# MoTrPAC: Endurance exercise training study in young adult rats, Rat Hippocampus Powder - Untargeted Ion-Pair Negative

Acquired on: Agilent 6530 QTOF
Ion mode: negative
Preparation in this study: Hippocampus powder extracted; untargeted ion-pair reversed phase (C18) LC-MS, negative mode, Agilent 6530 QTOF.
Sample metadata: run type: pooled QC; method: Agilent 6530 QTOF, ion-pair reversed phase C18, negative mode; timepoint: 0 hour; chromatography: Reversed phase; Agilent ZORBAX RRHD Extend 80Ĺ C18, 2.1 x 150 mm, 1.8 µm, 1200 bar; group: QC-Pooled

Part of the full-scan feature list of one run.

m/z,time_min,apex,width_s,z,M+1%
793.536,16.69,3.0e3,11,1,72
835.518,16.69,2.8e3,18,-,-
907.532,16.69,2.1e3,19,-,-
904.552,16.69,2.1e3,13,-,-
850.533,16.69,1.8e3,20,-,-
494.332,16.69,1.6e3,6,-,-
1017.475,16.70,3.5e3,28,-,-
832.541,16.70,1.9e3,14,-,-
495.302,16.70,1.5e3,23,-,-
935.545,16.70,1.5e3,31,-,-
595.995,16.72,2.9e3,46,-,-
821.565,16.72,2.5e3,50,-,-
680.973,16.72,1.9e3,40,-,-
748.574,16.72,1.7e3,29,-,-
417.323,16.74,5.9e3,9,1,30
891.536,16.74,2.4e3,15,-,-
875.545,16.74,2.0e3,41,1,70
601.944,16.74,1.6e3,46,-,-
493.349,16.74,1.3e3,8,-,-
843.570,16.75,1.6e3,18,-,-
890.530,16.75,1.3e3,8,-,-
1103.463,16.77,1.2e3,14,-,-
821.504,16.77,1.2e3,23,-,-
933.521,16.79,2.5e3,38,-,-
683.947,16.79,1.6e3,42,-,-
926.545,16.79,1.3e3,27,-,-
767.527,16.79,1.3e3,12,-,-
458.331,16.80,2.5e3,8,-,-
892.539,16.80,1.4e3,22,-,-
63.993,16.82,1.9e3,11,-,-
1018.482,16.82,1.6e3,18,-,-
929.525,16.82,1.4e3,37,-,-
562.930,16.82,1.4e3,45,-,-
878.513,16.82,1.3e3,10,1,78
333.280,16.82,1.3e3,7,-,-
848.524,16.85,3.8e3,34,-,-
820.556,16.85,2.0e3,18,-,-
917.550,16.85,1.6e3,10,1,68
1083.025,16.87,2.4e3,12,-,-
789.555,16.87,1.7e3,9,-,-
